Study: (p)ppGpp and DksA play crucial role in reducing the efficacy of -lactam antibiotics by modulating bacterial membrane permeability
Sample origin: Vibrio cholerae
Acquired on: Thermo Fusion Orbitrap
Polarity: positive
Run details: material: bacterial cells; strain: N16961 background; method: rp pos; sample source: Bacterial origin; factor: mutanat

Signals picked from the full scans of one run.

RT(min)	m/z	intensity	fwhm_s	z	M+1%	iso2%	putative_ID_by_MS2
10.44	395.2405	3.2e4	7	-	-	-
10.47	718.5380	1.5e6	41	1	41	10	PE 34:1, C39H76NO8P [M+H]+
10.47	575.5034	3.7e5	57	-	-	-
10.47	769.4989	2.7e5	59	1	44	-	C40H75O10P [M+Na]+
10.47	315.1567	1.4e5	7	1	20	-
10.47	293.1748	1.3e5	7	-	-	-
10.47	74.0966	1.0e5	204	-	-	-
10.47	740.5195	9.4e4	50	1	50	14
10.47	680.4865	7.8e4	14	1	42	-
10.47	378.7468	4.2e4	32	2	42	-
10.47	449.3602	3.8e4	16	1	28	-
10.47	312.3261	3.3e4	9	-	-	-
10.50	270.3156	8.0e5	7	1	20	-	C18H40N+
10.50	205.1587	3.3e5	7	1	17	-	C14H21O+
10.50	704.4861	9.6e4	14	1	48	-
10.50	551.5038	7.6e4	103	1	42	-
10.50	123.0805	7.2e4	5	-	-	-
10.50	312.3625	3.1e4	9	-	-	-
10.53	384.3473	2.2e6	9	1	25	3	C23H46NO3+
10.53	452.2773	1.7e6	9	1	23	3	LPE 16:1, C21H42NO7P [M+H]+
10.53	338.3418	7.2e5	12	1	23	3	C22H44NO+
10.53	406.3293	7.1e5	9	1	25	3
10.53	474.2593	1.0e5	5	1	24	-
10.53	545.4162	6.5e4	11	1	32	-
10.53	321.2400	5.8e4	9	-	-	-
10.53	356.7419	5.3e4	32	2	58	-
10.53	789.6689	4.5e4	9	1	46	-
10.53	281.2476	4.3e4	9	-	-	-
10.53	416.3735	3.9e4	7	-	-	-
10.53	372.7168	3.8e4	32	2	39	-
10.53	284.3312	3.6e4	14	-	-	-
10.53	354.4095	3.5e4	9	-	-	-
10.53	429.4052	3.4e4	11	-	-	-
10.56	486.3791	3.3e6	5	1	29	5	C27H52NO6+
10.56	364.7307	1.3e5	34	1	9	-
10.56	649.5515	5.5e4	20	1	47	-
10.56	287.2007	3.1e4	14	-	-	-
10.59	543.4005	1.1e6	5	1	30	-	C29H55N2O7+
10.59	712.4889	3.5e5	34	1	42	8	C37H72NO8P [M+Na]+
10.59	286.3105	1.5e5	7	-	-	-	C18H40NO+
10.59	500.3946	3.5e4	5	-	-	-
10.59	372.3475	3.1e4	7	-	-	-
10.62	309.2037	2.7e5	7	1	17	-
10.62	663.4541	6.7e4	41	-	-	-
10.62	466.5347	5.8e4	27	1	44	-
10.62	287.2217	5.8e4	11	-	-	-
10.62	304.2483	5.0e4	7	-	-	-
10.62	609.2708	4.7e4	7	-	-	-
10.62	447.3469	4.0e4	16	1	27	-
10.62	685.4358	3.5e4	23	1	55	-
10.65	335.1652	1.7e5	11	1	15	-
10.65	357.1471	1.1e5	11	1	20	-
10.65	284.2949	7.6e4	9	-	-	-
10.65	483.2719	6.8e4	7	1	26	-
10.65	311.2583	6.5e4	14	1	23	-
10.65	465.2613	3.4e4	7	-	-	-
10.65	537.5355	3.4e4	37	1	41	-
10.68	744.5535	4.4e5	60	1	43	11
10.68	293.2087	1.9e5	7	-	-	-
10.68	259.2057	1.1e5	5	-	-	-
10.68	730.5380	7.9e4	39	1	45	-
10.68	365.2324	5.4e4	32	-	-	-
10.68	355.2150	3.3e4	7	-	-	-
10.71	690.5069	7.2e6	32	1	40	-
10.71	676.4919	7.7e4	19	1	36	-
10.71	650.4759	7.5e4	18	1	40	-
10.71	531.4079	4.4e4	16	1	35	-
10.71	307.1905	3.6e4	9	-	-	-
10.71	329.1724	3.6e4	7	-	-	-
10.74	228.2322	7.7e4	7	-	-	-
10.77	364.2612	1.0e5	5	-	-	-
10.77	313.2738	5.1e4	82	-	-	-
10.80	399.3582	2.0e5	7	-	-	-
10.80	351.7228	1.2e5	23	2	36	-
10.80	299.2581	6.4e4	11	1	19	-
10.80	321.2400	4.7e4	11	-	-	-
10.80	371.2582	4.5e4	7	-	-	-
10.80	303.2319	3.7e4	12	-	-	-
10.83	502.3163	3.2e5	5	-	-	-	C29H44NO6+
10.83	485.2898	1.6e5	7	-	-	-
10.83	507.2717	1.3e5	7	-	-	-
10.83	283.2632	5.9e4	12	1	22	-
10.83	359.7471	3.5e4	19	2	47	-
10.86	664.4915	7.1e6	21	1	40	9	PE 30:0, C35H70NO8P [M+H]+
10.86	686.4735	2.7e5	23	1	46	-	C35H70NO8P [M+Na]+
10.86	522.5973	1.1e5	44	1	39	-	C36H76N+
10.86	314.3053	6.0e4	7	-	-	-
10.86	200.2009	4.3e4	7	-	-	-
10.86	371.7089	4.3e4	18	2	54	-
10.86	707.4645	3.5e4	14	2	77	-
10.89	688.4916	1.1e7	18	1	41	-
10.89	710.4729	4.2e5	18	1	41	-
10.89	363.7228	1.8e5	18	2	40	-
10.89	355.7340	7.7e4	18	2	48	-
10.89	463.3029	7.5e4	9	-	-	-
10.89	419.2768	6.3e4	7	1	20	-
10.89	328.2847	5.4e4	9	-	-	-
10.89	458.3476	4.1e4	9	-	-	-
10.89	766.5322	3.9e4	9	1	54	-
10.89	282.2792	3.6e4	12	-	-	-
10.89	414.3214	3.3e4	7	-	-	-
10.92	454.2929	1.1e5	7	-	-	-	LPE 16:0, C21H44NO7P [M+H]+
10.92	590.4263	9.1e4	9	1	32	-	C31H60NO9+
10.92	634.4530	8.7e4	7	1	34	-
10.92	507.3294	8.3e4	7	1	28	-
10.92	551.3556	8.2e4	7	1	36	-
10.92	546.4002	7.7e4	9	1	32	-
10.92	502.3739	7.0e4	7	-	-	-
10.92	595.3821	7.0e4	9	1	36	-
10.92	639.4082	6.9e4	7	1	32	-
10.92	678.4794	6.5e4	9	1	43	-
10.92	683.4340	5.4e4	9	-	-	-
10.92	695.4644	4.8e4	14	2	73	-
10.92	366.3731	4.7e4	12	1	25	-
10.92	727.4610	4.5e4	7	1	42	19
10.95	702.5074	5.3e4	27	1	51	-
10.95	261.2214	4.2e4	43	1	23	-
11.01	662.4759	5.0e6	16	1	39	-
11.01	428.3372	1.1e5	7	-	-	-	C24H46NO5+
11.01	349.1809	8.9e4	14	1	23	-
11.01	310.3105	5.2e4	9	-	-	-
11.01	371.1628	4.8e4	16	1	22	-
11.01	385.2925	4.5e4	5	-	-	-
11.01	407.3371	3.3e4	9	-	-	-
11.04	692.5227	1.0e6	25	1	39	9	PE 32:0, C37H74NO8P [M+H]+
11.04	684.4576	2.0e5	14	1	40	-
11.04	512.4158	1.7e5	7	1	28	-	C26H58NO8+
11.04	468.3896	1.4e5	9	1	28	-
11.04	496.3398	1.4e5	7	-	-	-	LPC 16:0, C24H50NO7P [M+H]+
11.04	473.3450	1.4e5	9	1	32	-
11.04	556.4420	1.4e5	7	1	30	-
11.04	517.3712	1.3e5	11	1	29	-
11.04	561.3974	1.2e5	7	1	28	-
11.04	429.3188	1.2e5	9	1	25	-
11.04	600.4683	1.1e5	9	1	32	-
11.04	605.4236	8.4e4	7	1	35	-
11.04	644.4946	7.6e4	9	1	37	-
11.04	451.3631	6.6e4	7	1	25	-
11.04	424.3633	6.0e4	7	-	-	-
11.04	495.3893	5.5e4	7	-	-	-
11.04	649.4501	5.5e4	9	1	41	-
11.04	539.4155	4.8e4	7	-	-	-
11.04	336.3262	4.8e4	9	-	-	-
11.04	693.4764	3.4e4	11	-	-	-
11.04	583.4418	3.3e4	9	-	-	-
11.07	454.2930	2.1e6	7	1	23	-	LPE 16:0, C21H44NO7P [M+H]+
11.07	480.3086	1.3e5	7	-	-	-	LPE 18:1, C23H46NO7P [M+H]+
11.07	476.2749	1.0e5	5	-	-	-
11.10	381.2976	2.1e5	7	1	23	-
11.10	584.5250	6.6e4	34	1	41	-
11.10	714.5055	5.0e4	28	1	51	-
11.10	376.3422	4.7e4	7	-	-	-
11.10	359.3156	4.4e4	7	-	-	-
11.10	235.2057	3.3e4	9	-	-	-
11.13	352.3211	4.1e4	7	-	-	-
11.15	338.3419	6.7e6	9	1	24	3	C22H44NO+
11.15	360.3237	8.4e5	9	1	23	3
11.15	675.6762	1.5e5	7	1	49	-	C44H87N2O2+
11.15	416.3558	1.1e5	9	1	29	-
11.15	341.2662	7.2e4	9	-	-	-
11.15	319.2844	3.8e4	9	-	-	-
11.18	284.2948	5.6e5	18	1	19	1	C18H38NO+
11.18	385.2924	7.0e4	7	-	-	-
11.18	589.4804	6.9e4	29	1	38	-
11.18	680.4864	4.5e4	9	-	-	-
11.18	363.3105	4.0e4	16	-	-	-
11.18	380.3370	3.8e4	9	-	-	-
11.18	247.2056	3.7e4	7	-	-	-
11.21	480.3086	9.9e5	7	1	25	-	LPE 18:1, C23H46NO7P [M+H]+
11.21	313.1774	5.1e4	5	-	-	-
11.21	502.2903	4.8e4	5	-	-	-
11.24	537.3949	4.6e5	37	1	33	4
11.24	690.4975	3.2e5	11	-	-	-
11.24	615.4966	6.1e4	41	1	41	-
11.27	660.4600	6.5e5	12	1	38	-	PE 30:2, C35H66NO8P [M+H]+
11.30	636.4600	1.0e6	16	1	35	8	PE 28:0, C33H66NO8P [M+H]+
11.30	532.4395	4.7e5	36	1	33	6
11.30	610.5405	6.2e4	36	1	43	-
11.33	570.4576	2.0e5	11	1	27	5
11.33	531.3867	1.9e5	11	1	31	-
11.33	438.3789	1.5e5	9	1	24	-
11.33	575.4130	1.4e5	11	1	32	-
11.33	614.4839	1.2e5	11	1	25	-
11.33	399.3081	1.1e5	7	1	22	-
11.33	619.4393	1.0e5	11	1	38	-
11.33	658.5101	8.3e4	11	1	36	-
11.33	394.3528	6.4e4	7	-	-	-
11.33	377.3262	6.3e4	7	-	-	-
11.33	553.4310	6.1e4	9	1	34	-
11.33	702.5357	5.2e4	11	-	-	-
11.33	658.4420	5.1e4	16	1	39	-
11.33	707.4909	4.6e4	11	-	-	-
11.33	678.4700	3.8e4	11	1	48	-
11.33	355.2818	3.8e4	9	-	-	-
11.33	496.3845	3.7e4	7	-	-	-
11.33	597.4572	3.7e4	11	1	34	-
11.33	457.3137	3.6e4	14	-	-	-
11.33	501.3399	3.4e4	9	-	-	-
11.33	540.4112	3.4e4	5	-	-	-
11.36	515.4129	3.7e5	34	1	32	6
11.36	443.3343	2.6e5	11	1	24	-
11.36	526.4314	2.4e5	11	1	28	-
11.36	487.3605	2.3e5	11	1	26	-
11.36	482.4051	2.2e5	11	1	28	-	C25H56NO7+
11.36	409.3289	1.7e5	9	1	24	-
11.36	465.3786	1.0e5	9	1	25	-
11.36	509.4048	8.5e4	9	1	32	-
11.36	421.3524	7.1e4	9	1	25	-
11.36	485.2875	6.4e4	7	-	-	-
11.36	291.1955	6.4e4	9	-	-	-
11.36	404.3735	5.2e4	9	-	-	-
11.36	467.2769	5.1e4	7	-	-	-
11.36	413.2874	4.7e4	9	-	-	-
11.36	387.3470	4.2e4	9	-	-	-
11.36	507.2694	4.2e4	7	-	-	-
11.36	179.0703	4.2e4	9	-	-	-
11.36	363.1965	4.0e4	16	-	-	-
11.36	408.3321	3.5e4	9	-	-	-
11.36	766.5599	3.1e4	50	1	47	-
11.39	704.5225	2.8e5	32	1	41	10	PE 33:1, C38H74NO8P [M+H]+
11.39	741.4677	2.2e5	43	1	40	-	C38H71O10P [M+Na]+
11.39	736.5126	1.6e5	37	1	40	-	PG 32:2, C38H71O10P [M+NH4]+
11.39	427.3896	1.0e5	5	-	-	-
11.39	720.4894	8.1e4	43	-	-	-
11.39	746.5699	7.6e4	34	1	51	14
11.39	676.4926	6.5e4	18	1	45	-
11.39	612.5926	5.7e4	16	1	42	-
11.39	771.5159	3.9e4	52	1	47	-
11.42	256.2635	5.0e5	5	1	18	-	Palmitamide, C16H33NO [M+H]+
11.42	547.4721	3.9e5	41	1	40	-	C35H63O4+
11.42	356.3523	1.9e5	9	1	27	-	C22H46NO2+
11.42	101.0962	1.6e5	83	-	-	-	C6H13O+
11.42	87.0806	1.1e5	101	-	-	-	C5H11O+
11.42	410.4721	6.0e4	11	1	29	-
11.42	378.3345	4.9e4	7	-	-	-
11.42	746.4966	3.5e4	16	-	-	-
11.42	278.2456	3.5e4	11	-	-	-
11.45	732.5537	3.3e4	34	1	55	-
11.48	577.5198	7.3e4	57	-	-	-
11.48	706.5021	4.1e4	16	1	42	-
11.51	625.5514	6.6e5	16	1	40	9
11.51	523.4722	2.3e5	42	1	37	7	C33H64O5 [M+H-H2O]+
11.51	719.4860	1.8e5	43	-	-	-
11.51	336.3261	7.3e4	9	-	-	-
11.54	568.5665	2.2e6	21	1	39	8	C36H74NO3+
11.54	664.4812	3.1e5	16	1	18	-
11.54	732.5174	1.7e5	18	1	45	10	C39H75NO9P+
11.54	521.4565	1.1e5	42	1	39	-
11.54	259.2057	8.6e4	18	1	20	-
11.54	712.5127	5.8e4	37	1	41	-
11.54	342.7262	4.6e4	18	2	55	-
11.57	350.7150	2.0e5	18	2	34	-
11.60	693.4702	3.7e4	42	1	46	-
11.63	228.2323	2.7e5	7	1	16	-	C14H30NO+
11.63	717.4688	1.0e5	41	1	37	-
11.63	708.4725	7.3e4	16	2	82	-
11.63	339.1844	5.6e4	5	-	-	-
11.63	504.8508	4.7e4	7	2	61	-
11.66	695.4859	6.3e4	41	-	-	-
11.66	715.4524	4.9e4	42	-	-	-
11.69	716.5229	8.5e6	25	1	44	-	PE 34:2, C39H74NO8P [M+H]+
11.69	727.5075	3.7e4	19	1	65	-
11.72	391.2844	6.2e5	9	1	23	3
11.72	413.2663	3.9e5	9	1	27	3
11.72	353.2663	1.3e5	9	1	23	-
11.72	282.2792	8.5e4	9	-	-	-
11.72	385.7246	4.0e4	25	-	-	-
11.72	331.2844	3.2e4	7	-	-	-
11.78	738.5043	6.2e5	23	1	40	7	C39H74NO8P [M+Na]+
11.78	735.4958	2.0e5	19	2	89	-
11.78	369.7497	1.6e5	23	2	49	-
11.78	378.7468	4.9e4	34	2	58	-
11.78	584.4734	3.9e4	10	-	-	-
11.78	696.4893	3.1e4	41	-	-	-
11.81	377.7386	9.7e5	21	2	44	-
11.81	501.3763	5.7e4	12	1	25	-
11.81	540.4471	5.4e4	10	1	29	-
11.81	496.4208	5.2e4	10	1	24	-
11.81	166.9849	4.7e4	169	-	-	-
11.81	485.8430	3.9e4	18	2	52	-
11.81	545.4025	3.6e4	10	-	-	-
11.81	754.4791	3.6e4	19	1	49	-
11.81	413.3238	3.5e4	10	-	-	-
11.84	457.3500	7.8e4	10	1	23	-
11.84	757.4322	5.0e4	32	1	43	-
11.84	452.3946	3.6e4	10	-	-	-
11.84	790.4460	3.4e4	19	1	55	35
11.86	760.4863	5.0e4	19	1	46	-
11.86	162.9737	3.6e4	34	-	-	-
11.89	800.4750	5.5e4	21	1	39	13
11.92	101.0085	4.2e4	83	-	-	-
11.92	135.0322	3.2e4	99	-	-	-
11.95	162.9914	8.4e4	26	-	-	-
11.98	84.9599	4.2e5	46	-	-	-
11.98	102.9704	1.1e5	49	-	-	-
11.98	120.9809	4.5e4	46	-	-	-
11.98	88.9911	3.2e4	37	-	-	-
12.01	116.9861	1.1e6	44	1	3	-
12.01	134.9966	4.6e5	46	1	2	1
12.01	149.0122	4.4e5	44	1	4	-
12.01	301.1687	1.3e5	42	1	17	-
12.01	140.9525	7.1e4	35	-	-	-
12.01	284.2277	3.5e4	71	-	-	-
12.04	133.0347	2.1e5	94	1	14	-
12.04	103.9782	3.9e4	37	-	-	-
12.04	172.9787	3.8e4	19	-	-	-
12.07	142.9494	3.8e4	32	1	18	-
12.10	297.2401	4.2e5	78	1	18	1
12.10	283.2244	2.1e5	83	-	-	-	C15H32NaO3+
12.13	441.2977	3.8e4	76	-	-	-
12.16	184.0581	3.7e4	35	-	-	-
12.22	136.0733	6.7e4	37	-	-	-
12.25	127.0346	7.9e4	43	-	-	-
12.25	155.0295	7.2e4	34	-	-	-
12.40	141.0139	3.2e4	39	-	-	-
12.60	153.0339	6.4e4	59	-	-	-
12.66	181.0287	4.8e4	60	-	-	-
13.40	207.1743	3.2e4	117	-	-	-
